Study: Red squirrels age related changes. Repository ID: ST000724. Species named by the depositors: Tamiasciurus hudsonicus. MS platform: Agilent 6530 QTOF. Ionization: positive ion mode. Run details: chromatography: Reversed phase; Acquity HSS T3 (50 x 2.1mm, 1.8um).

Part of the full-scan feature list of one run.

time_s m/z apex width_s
39 76.059 6.0e3 2
39 241.082 5.4e3 2
39 235.143 3.8e3 3
39 85.011 3.2e3 2
39 227.103 1.0e4 2
39 145.028 6.5e3 2
40 416.985 8.6e3 3
40 717.074 7.7e3 4
40 739.054 6.3e3 3
40 733.046 5.3e3 4
40 539.093 5.2e3 3
40 432.958 4.3e3 3
40 755.032 3.5e3 4
40 761.036 3.3e3 3
40 673.110 1.5e4 4
40 695.092 1.0e4 4
40 711.064 5.0e3 4
41 965.204 1.1e4 7
41 987.187 6.7e3 5
41 689.084 6.5e3 5
41 981.178 5.8e3 7
42 667.105 8.9e3 6
42 140.064 7.4e3 2
42 194.115 3.1e3 3
42 192.030 8.0e3 3
42 55.053 7.5e3 4
43 573.051 5.3e3 3
43 173.089 4.6e3 3
43 258.977 3.6e3 2
43 887.126 3.4e3 4
43 551.068 2.1e4 3
43 472.986 3.3e3 3
44 407.039 2.4e4 4
44 529.087 1.9e4 4
44 252.970 1.7e4 4
44 451.005 1.4e4 3
44 643.031 1.4e4 3
44 147.073 9.0e3 7
44 567.041 8.6e3 4
44 665.013 8.0e3 2
44 466.978 7.6e3 3
44 765.076 6.0e3 3
44 781.048 3.3e3 3
44 680.987 3.3e3 3
44 147.027 1.7e4 4
44 61.039 7.7e3 5
44 444.996 7.2e3 3
44 545.053 3.6e3 4
44 210.058 3.1e3 3
44 637.016 3.1e3 3
45 160.059 2.1e4 9
45 175.023 1.8e4 4
45 139.001 1.8e4 4
45 247.092 8.4e3 10
45 615.034 7.2e3 2
45 111.007 6.9e3 4
45 212.007 4.4e3 3
45 193.033 3.9e3 5
45 90.054 3.4e3 4
45 117.073 3.1e3 4
45 645.124 1.9e4 8
45 943.224 1.7e4 9
45 959.194 7.8e3 6
46 630.153 1.5e4 9
46 523.071 6.5e3 5
47 937.210 3.2e3 6
47 952.172 3.4e3 7
48 189.087 2.0e4 14
48 623.136 1.1e4 5
48 915.225 3.6e3 5
48 930.189 4.1e3 6
49 187.069 4.7e3 12
49 166.027 4.5e3 4
49 152.055 3.6e3 5
50 160.131 7.9e3 6
50 638.100 3.1e3 10
50 110.012 3.8e3 5
51 175.005 4.3e3 4
51 135.004 1.0e4 11
51 197.005 6.0e3 4
51 346.010 5.7e3 14
51 219.020 5.0e3 12
51 359.043 3.1e3 8
54 55.055 9.9e3 5
54 84.045 8.7e3 4
54 140.068 5.8e3 5
54 192.034 3.4e3 7
54 217.135 3.2e3 3
55 186.112 1.2e4 6
55 137.047 3.8e3 7
56 148.096 9.2e3 6
56 269.122 3.2e3 4
56 203.137 5.3e3 6
56 156.076 3.8e3 8
56 267.059 3.3e3 5
57 414.739 1.2e4 2
57 207.874 3.7e3 3
57 348.070 3.3e3 5
57 204.063 8.9e3 6
58 175.118 5.1e3 4
58 158.117 4.8e3 4
58 144.606 4.2e3 4
58 84.079 3.8e3 8
58 286.150 4.0e3 3
59 184.083 3.8e3 7
59 166.060 5.4e3 4
59 307.025 3.1e3 6
60 177.087 4.8e3 23
60 187.072 4.0e3 16
60 56.050 3.6e3 6
60 236.998 1.2e4 12
60 252.974 4.9e3 11
61 191.019 4.6e3 6
61 221.095 1.2e4 7
61 405.027 1.1e4 6
61 591.036 7.1e3 4
62 423.009 6.9e3 6
62 280.139 6.4e3 6
62 282.120 5.5e3 5
62 361.063 2.3e4 5
62 168.101 7.4e3 5
62 362.064 3.6e3 5
63 235.092 1.8e4 23
63 615.036 1.3e4 5
63 148.045 5.2e3 5
63 61.040 3.3e3 8
63 308.021 1.8e4 4
63 210.061 1.7e4 5
63 409.022 1.4e4 5
63 212.008 1.4e4 5
63 111.008 1.3e4 5
63 193.034 1.2e4 6
63 438.980 7.7e3 6
63 437.975 5.1e3 5
64 116.104 3.9e3 8
64 429.025 1.0e4 5
64 175.108 6.2e3 5
65 136.507 4.6e3 8
67 137.046 1.6e4 8
67 203.053 6.9e3 39
67 123.054 5.8e3 6
67 318.119 4.5e3 6
67 159.026 3.8e3 6
70 166.069 6.7e3 9
70 295.103 3.4e3 13
73 152.032 1.9e4 5
73 84.045 7.6e3 6
74 197.006 3.8e3 8
75 269.161 1.4e4 10
75 233.149 7.3e3 13
77 148.096 1.2e4 8
77 90.055 3.8e3 5
77 147.594 3.7e3 5
77 294.175 5.6e3 7
77 132.068 5.1e3 4
78 154.047 1.1e4 5
78 153.040 5.0e3 10
79 219.137 3.3e3 5
79 140.068 3.1e3 9
80 229.155 2.0e4 33
80 220.037 8.2e3 5
80 233.145 5.2e3 4
80 147.042 4.1e3 8
81 204.063 2.2e4 6
81 123.044 5.0e3 6
82 230.159 3.1e3 9
82 221.095 2.0e4 5
82 173.091 7.1e3 6
83 113.034 5.8e3 5
83 267.059 4.1e3 6
86 69.070 5.5e3 11
86 127.037 5.4e3 12
87 284.500 2.3e4 5
87 426.246 7.5e3 5
89 241.154 3.5e3 22
92 233.148 1.0e4 7
92 176.066 3.9e3 11
93 247.057 3.7e3 12
94 231.084 1.9e4 13
94 174.125 3.1e3 7
94 260.160 3.1e3 5
95 322.188 1.2e4 7
96 145.033 3.7e3 6
97 155.084 4.5e3 7
99 164.073 3.2e3 7
100 199.084 9.1e3 5
101 129.064 3.6e3 6
103 174.123 5.3e3 5
103 342.842 3.8e3 2
103 105.528 4.4e3 6
104 175.046 7.2e3 12
104 130.069 6.7e3 8
104 203.057 6.6e3 5
104 215.021 6.3e3 7
104 294.102 4.8e3 28
105 255.817 3.1e3 5
107 154.050 1.1e4 8
109 350.085 4.9e3 10
109 189.008 3.8e3 7
110 221.092 3.3e3 9
110 152.071 8.5e3 10
111 274.825 4.4e3 6
111 299.146 3.3e3 5
111 298.895 4.7e3 5
112 294.153 4.5e3 17
112 168.063 3.8e3 13
113 302.177 7.9e3 4
113 303.148 3.9e3 7
113 269.114 4.4e3 5
115 145.033 6.7e3 16
115 184.044 3.9e3 8
116 58.066 8.6e3 8
121 262.165 4.6e3 5
125 233.127 1.4e4 6
125 465.246 4.2e3 6
126 203.139 1.7e4 5
127 457.452 6.1e3 4
127 457.702 5.8e3 4
128 278.149 3.3e3 4
128 189.123 1.0e4 11
128 139.038 3.2e3 11
129 244.141 5.0e3 6
129 206.638 7.7e3 6
129 215.139 7.1e3 6
131 271.093 3.1e3 8
132 176.075 3.8e3 3
134 167.056 4.0e3 8
134 192.066 1.4e4 9
135 193.066 3.7e3 10
135 188.066 4.1e3 8
136 343.168 8.3e3 4
137 227.139 3.1e3 16
138 152.070 1.8e4 5
138 350.086 9.9e3 5
138 328.102 4.6e3 5
138 345.129 3.4e3 5
139 151.096 4.6e3 8
140 367.151 4.3e3 6
141 247.129 1.2e4 12
141 97.969 3.4e3 47
143 346.159 5.5e3 4
144 182.985 4.3e3 48
144 922.010 2.3e4 76
145 172.976 4.9e3 44
145 279.101 5.3e3 5
146 84.960 6.0e3 45
147 125.986 1.5e4 39
147 158.003 4.3e3 47
147 141.959 1.6e4 48
151 427.199 4.6e3 5
152 449.183 3.9e3 4
153 247.094 1.9e4 5
154 342.123 1.4e4 6
154 149.026 2.2e4 8
154 103.023 5.3e3 7
155 131.016 1.5e4 7
155 204.008 3.1e3 8
155 84.931 4.9e3 8
156 239.047 5.3e3 8
156 141.019 4.2e3 3
160 219.077 2.0e4 3
162 223.087 5.6e3 7
163 221.120 1.4e4 2
163 199.144 1.5e4 4
167 97.969 3.1e3 59
168 466.230 3.1e3 9
170 290.169 6.1e3 5
171 232.155 2.4e4 10
172 168.063 6.9e3 7
173 157.084 3.9e3 7
173 311.123 3.6e3 5
174 169.097 6.4e3 8
174 199.108 3.3e3 9
175 125.071 3.2e3 6
177 300.672 1.6e4 5
183 227.139 5.6e3 6
185 423.719 7.9e3 4
185 282.121 5.1e3 4
187 172.071 1.8e4 6
187 158.003 4.7e3 163
191 116.028 3.4e3 27
191 171.063 5.3e3 6
191 426.606 4.0e3 4
192 426.407 5.0e3 6
192 284.822 6.2e3 4
192 426.207 5.1e3 5
192 355.507 3.6e3 5
192 355.340 3.1e3 5
196 146.117 3.9e3 6
196 118.086 4.4e3 57
198 141.959 1.7e4 162
203 220.118 6.0e3 10
203 242.101 3.6e3 6
210 261.102 5.6e3 6
210 225.123 4.5e3 8
212 280.130 3.9e3 9
212 59.050 3.8e3 5
212 231.084 3.3e3 4
212 355.702 1.2e4 5
212 100.112 4.4e3 5
213 146.118 1.1e4 5
213 407.186 3.5e3 6
215 61.008 4.8e3 8
217 203.027 4.9e3 4
217 479.212 4.5e3 4
218 573.300 1.5e4 4
219 217.105 1.1e4 8
219 195.122 3.1e3 8
220 147.059 5.6e3 7
221 161.086 7.0e3 6
221 243.054 5.7e3 8
221 133.079 4.0e3 7
221 159.091 1.1e4 7
221 146.061 9.6e3 7
221 132.084 6.6e3 4
221 245.049 4.3e3 9
221 144.079 4.2e3 8
221 118.080 3.4e3 4
222 433.165 3.8e3 7
222 130.065 3.4e3 8
222 528.249 4.7e3 7
222 785.452 3.5e3 6
223 393.229 3.5e3 6
225 317.695 3.6e3 5
225 312.131 4.6e3 7
227 264.629 1.2e4 5
230 139.073 1.5e4 5
233 343.715 3.8e3 5
233 219.055 3.2e3 7
234 59.050 7.7e3 6
234 135.101 4.7e3 5
236 352.180 3.7e3 5
238 404.240 4.2e3 4
243 312.183 3.3e3 5
246 392.220 3.7e3 5
246 255.146 9.5e3 4
246 288.204 3.9e3 4
246 233.624 3.4e3 5
246 175.119 3.2e3 4
247 118.086 4.0e3 98
249 244.155 4.3e3 5
252 205.084 7.9e3 8
252 188.071 6.4e3 6
252 60.081 4.7e3 6
255 195.113 9.0e3 6
255 314.165 4.7e3 7
256 627.322 5.7e3 6
256 365.692 8.1e3 7
256 480.778 5.2e3 5
256 360.506 3.7e3 4
258 505.278 1.3e4 4
259 258.802 6.8e3 4
259 387.701 3.8e3 3
262 114.092 7.0e3 5
262 136.073 5.0e3 5
263 401.730 3.7e3 5
263 401.982 3.4e3 4
265 211.059 5.8e3 5
266 261.145 1.2e4 9
267 89.060 7.1e3 5
268 73.066 1.0e4 5
269 210.044 5.0e3 9
269 175.035 3.8e3 11
269 226.016 3.4e3 8
269 416.863 1.1e4 5
270 158.116 8.8e3 3
270 225.103 8.1e3 4
271 181.072 2.1e4 5
271 246.170 1.5e4 6
272 203.055 4.7e3 6
274 508.270 4.8e3 4
275 231.171 8.4e3 6
275 311.128 4.1e3 5
275 97.038 3.4e3 7
275 414.184 1.0e4 4
275 424.212 5.9e3 4
275 198.046 4.6e3 5
282 248.118 6.8e3 8
282 205.792 4.7e3 4
283 438.639 3.4e3 5
284 438.835 4.7e3 3
284 438.636 3.5e3 5
285 742.289 4.5e3 5
285 169.047 3.3e3 6
286 319.842 5.3e3 4
286 352.694 4.2e3 5
290 275.111 4.0e3 5
290 269.143 8.3e3 4
290 345.850 7.7e3 4
290 325.686 5.7e3 4
290 359.511 4.0e3 5
290 516.289 3.6e3 4
291 364.174 9.0e3 4
291 537.774 7.8e3 4
291 403.205 3.9e3 4
291 369.498 3.3e3 3
292 175.034 3.4e3 7
293 210.045 4.6e3 8
293 226.017 3.2e3 9
294 232.151 5.8e3 4
